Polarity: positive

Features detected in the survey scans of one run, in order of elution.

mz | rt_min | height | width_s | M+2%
800.200 | 3.81 | 4.6e1 | 3 | -
482.066 | 3.81 | 4.4e1 | 3 | -
829.166 | 3.81 | 4.2e1 | 4 | -
224.074 | 3.82 | 1.9e2 | 3 | -
404.161 | 3.82 | 1.8e2 | 3 | -
387.134 | 3.82 | 1.4e2 | 3 | -
425.090 | 3.82 | 1.4e2 | 3 | -
790.272 | 3.82 | 1.2e2 | 3 | -
409.112 | 3.82 | 1.1e2 | 4 | -
175.045 | 3.82 | 7.7e1 | 3 | -
378.037 | 3.82 | 5.3e1 | 2 | -
811.195 | 3.82 | 5.3e1 | 2 | -
608.649 | 3.82 | 4.1e1 | 2 | -
226.088 | 3.83 | 1.2e2 | 3 | -
174.975 | 3.83 | 6.2e1 | 4 | -
381.121 | 3.85 | 5.5e1 | 4 | -
383.128 | 3.85 | 5.5e1 | 3 | -
803.108 | 3.85 | 4.9e1 | 3 | -
452.035 | 3.86 | 1.2e2 | 3 | -
595.165 | 3.86 | 8.7e1 | 3 | -
161.083 | 3.86 | 7.9e1 | 4 | -
319.151 | 3.86 | 6.8e1 | 3 | -
479.086 | 3.86 | 5.7e1 | 3 | -
431.114 | 3.86 | 5.7e1 | 4 | -
532.004 | 3.86 | 5.2e1 | 3 | -
219.065 | 3.86 | 4.5e1 | 3 | -
308.117 | 3.86 | 5.9e1 | 3 | -
403.129 | 3.86 | 4.2e1 | 5 | -
154.996 | 3.87 | 4.2e1 | 6 | -
355.185 | 3.91 | 7.4e1 | 3 | -
408.099 | 3.91 | 4.3e1 | 3 | -
370.115 | 3.93 | 3.7e1 | 4 | -
404.164 | 3.96 | 1.9e2 | 3 | -
741.227 | 3.96 | 1.9e2 | 3 | -
440.046 | 3.96 | 1.3e2 | 2 | -
611.161 | 3.96 | 7.8e1 | 3 | -
742.220 | 3.96 | 7.1e1 | 4 | -
225.084 | 3.97 | 1.6e2 | 4 | -
810.126 | 3.97 | 8.8e1 | 2 | -
441.051 | 3.97 | 7.3e1 | 3 | -
425.093 | 3.97 | 7.3e1 | 2 | -
409.116 | 3.97 | 5.2e1 | 5 | -
338.012 | 3.97 | 5.7e1 | 2 | -
341.146 | 3.98 | 5.8e1 | 4 | -
1257.343 | 3.99 | 4.4e1 | 4 | -
538.185 | 4.00 | 5.0e1 | 3 | -
440.116 | 4.01 | 1.5e2 | 3 | -
225.157 | 4.01 | 7.6e1 | 2 | -
425.157 | 4.01 | 7.4e1 | 3 | -
189.133 | 4.01 | 6.7e1 | 3 | -
409.188 | 4.01 | 5.4e1 | 3 | -
102.017 | 4.01 | 5.3e1 | 14 | -
843.332 | 4.01 | 4.6e1 | 4 | -
163.117 | 4.02 | 3.6e1 | 5 | -
128.958 | 4.03 | 8.1e1 | 3 | -
186.963 | 4.04 | 9.5e1 | 47 | -
787.229 | 4.06 | 6.2e1 | 3 | -
154.995 | 4.06 | 5.3e1 | 8 | -
492.154 | 4.07 | 8.4e1 | 3 | -
251.095 | 4.12 | 4.8e1 | 3 | -
595.167 | 4.13 | 7.6e1 | 3 | -
207.070 | 4.15 | 6.4e1 | 4 | -
218.111 | 4.15 | 4.7e1 | 3 | -
698.633 | 4.15 | 4.5e1 | 3 | -
172.102 | 4.16 | 1.4e2 | 3 | -
353.175 | 4.18 | 5.7e1 | 3 | -
182.983 | 4.19 | 5.7e1 | 4 | -
111.988 | 4.20 | 3.7e1 | 6 | -
476.308 | 4.22 | 5.4e1 | 3 | -
433.116 | 4.25 | 1.3e2 | 4 | -
648.077 | 4.25 | 5.7e1 | 3 | -
340.164 | 4.26 | 1.4e2 | 3 | -
231.058 | 4.26 | 9.2e1 | 4 | -
376.052 | 4.26 | 7.5e1 | 4 | -
417.078 | 4.27 | 1.4e2 | 3 | -
127.045 | 4.27 | 7.9e1 | 4 | -
449.111 | 4.30 | 1.3e2 | 3 | -
182.979 | 4.32 | 4.7e1 | 8 | -
235.627 | 4.34 | 1.3e2 | 2 | -
575.180 | 4.36 | 1.4e2 | 3 | -
741.228 | 4.36 | 1.1e2 | 4 | -
520.339 | 4.38 | 4.9e1 | 2 | -
111.989 | 4.39 | 3.8e1 | 8 | -
443.300 | 4.41 | 1.6e2 | 4 | -
444.309 | 4.41 | 4.3e1 | 4 | -
512.212 | 4.42 | 7.2e1 | 3 | -
421.020 | 4.43 | 1.4e2 | 4 | -
452.040 | 4.43 | 1.0e2 | 4 | -
877.187 | 4.43 | 5.7e1 | 2 | -
118.035 | 4.43 | 4.7e1 | 4 | -
531.999 | 4.43 | 3.9e1 | 4 | -
130.069 | 4.44 | 1.8e2 | 3 | -
206.056 | 4.44 | 9.8e1 | 3 | -
534.999 | 4.44 | 7.1e1 | 4 | -
422.023 | 4.44 | 7.1e1 | 4 | -
558.189 | 4.44 | 6.0e1 | 2 | -
533.005 | 4.44 | 5.7e1 | 2 | -
453.045 | 4.44 | 5.5e1 | 3 | -
207.066 | 4.44 | 4.0e1 | 3 | -
402.130 | 4.44 | 4.0e1 | 3 | -
799.339 | 4.45 | 1.5e2 | 3 | -
205.048 | 4.45 | 8.4e1 | 4 | -
536.007 | 4.45 | 5.9e1 | 4 | -
154.996 | 4.47 | 4.5e1 | 3 | -
815.336 | 4.47 | 3.6e1 | 6 | -
130.016 | 4.49 | 5.2e1 | 4 | -
440.118 | 4.54 | 1.3e2 | 3 | -
128.956 | 4.54 | 1.0e2 | 42 | -
165.132 | 4.54 | 4.6e1 | 2 | -
225.155 | 4.55 | 1.1e2 | 3 | -
182.980 | 4.55 | 5.0e1 | 6 | -
189.134 | 4.56 | 4.9e1 | 3 | -
154.999 | 4.58 | 4.6e1 | 3 | -
528.063 | 4.59 | 1.2e2 | 4 | 27
632.085 | 4.59 | 1.0e2 | 3 | -
674.112 | 4.59 | 7.4e1 | 3 | -
569.092 | 4.59 | 5.2e1 | 2 | -
111.987 | 4.62 | 4.3e1 | 22 | -
503.192 | 4.64 | 1.7e2 | 3 | -
520.195 | 4.64 | 5.7e1 | 4 | -
311.131 | 4.65 | 3.7e1 | 3 | -
609.183 | 4.66 | 3.7e1 | 2 | -
130.013 | 4.67 | 5.8e1 | 31 | -
219.108 | 4.68 | 8.7e1 | 3 | -
783.305 | 4.70 | 6.4e1 | 2 | -
512.214 | 4.71 | 5.3e1 | 4 | -
410.031 | 4.71 | 3.7e1 | 4 | -
374.146 | 4.72 | 5.5e1 | 3 | -
237.119 | 4.74 | 6.5e1 | 3 | -
186.963 | 4.75 | 9.5e1 | 41 | -
257.108 | 4.78 | 8.4e1 | 4 | -
154.994 | 4.78 | 6.2e1 | 20 | -
325.114 | 4.78 | 4.7e1 | 4 | -
137.062 | 4.78 | 3.6e1 | 3 | -
155.076 | 4.79 | 1.7e2 | 3 | -
450.200 | 4.79 | 1.7e2 | 3 | -
457.115 | 4.79 | 1.3e2 | 4 | -
464.213 | 4.79 | 7.4e1 | 4 | -
123.049 | 4.79 | 7.1e1 | 3 | -
355.121 | 4.79 | 5.8e1 | 5 | -
419.159 | 4.79 | 4.1e1 | 3 | -
182.985 | 4.82 | 4.6e1 | 9 | -
440.015 | 4.85 | 6.9e1 | 6 | -
681.156 | 4.86 | 1.8e2 | 4 | -
351.019 | 4.86 | 9.3e1 | 5 | -
527.177 | 4.87 | 1.9e2 | 4 | -
679.154 | 4.87 | 1.9e2 | 4 | -
1385.275 | 4.87 | 1.7e2 | 3 | 29
1414.235 | 4.87 | 1.6e2 | 3 | -
517.133 | 4.87 | 1.5e2 | 4 | -
680.157 | 4.87 | 1.4e2 | 3 | -
1073.161 | 4.87 | 1.4e2 | 3 | -
719.107 | 4.87 | 1.2e2 | 5 | -
379.046 | 4.87 | 1.2e2 | 4 | -
619.076 | 4.87 | 1.2e2 | 4 | -
207.296 | 4.87 | 1.1e2 | 3 | -
412.017 | 4.87 | 9.2e1 | 4 | -
1413.226 | 4.87 | 8.5e1 | 3 | -
695.148 | 4.87 | 7.9e1 | 3 | -
733.087 | 4.87 | 7.6e1 | 5 | -
601.066 | 4.87 | 7.4e1 | 3 | -
331.126 | 4.87 | 5.9e1 | 4 | -
589.117 | 4.87 | 5.9e1 | 4 | -
1074.660 | 4.87 | 5.8e1 | 3 | -
1070.162 | 4.87 | 5.7e1 | 3 | -
372.133 | 4.87 | 5.6e1 | 3 | -
700.634 | 4.87 | 5.5e1 | 3 | -
664.126 | 4.87 | 5.0e1 | 3 | -
1081.152 | 4.87 | 5.0e1 | 2 | -
357.079 | 4.87 | 4.9e1 | 4 | -
147.050 | 4.87 | 3.7e1 | 5 | -
905.116 | 4.87 | 3.6e1 | 2 | -
512.209 | 4.88 | 1.9e2 | 4 | -
633.113 | 4.88 | 1.3e2 | 3 | -
394.022 | 4.88 | 1.1e2 | 4 | -
1059.147 | 4.88 | 1.1e2 | 4 | -
513.094 | 4.88 | 1.1e2 | 4 | -
383.114 | 4.88 | 1.1e2 | 3 | -
739.086 | 4.88 | 1.0e2 | 2 | 31
738.095 | 4.88 | 9.4e1 | 4 | -
545.133 | 4.88 | 8.1e1 | 4 | -
413.024 | 4.88 | 7.7e1 | 3 | -
663.121 | 4.88 | 6.4e1 | 3 | -
1399.230 | 4.88 | 5.9e1 | 3 | -
503.117 | 4.88 | 5.7e1 | 3 | -
776.096 | 4.88 | 5.1e1 | 5 | -
1061.147 | 4.88 | 4.7e1 | 2 | -
397.026 | 4.88 | 4.6e1 | 4 | -
732.097 | 4.88 | 3.6e1 | 3 | -
350.014 | 4.89 | 1.6e2 | 6 | -
363.072 | 4.89 | 1.3e2 | 5 | -
326.065 | 4.89 | 5.3e1 | 3 | -
438.035 | 4.89 | 5.0e1 | 9 | -
367.020 | 4.89 | 4.8e1 | 3 | -
809.328 | 4.89 | 4.1e1 | 3 | -
600.062 | 4.89 | 3.8e1 | 3 | -
229.983 | 4.90 | 9.6e1 | 9 | -
470.182 | 4.91 | 4.1e1 | 4 | -
469.186 | 4.92 | 1.5e2 | 4 | -
251.192 | 4.94 | 5.4e1 | 5 | -
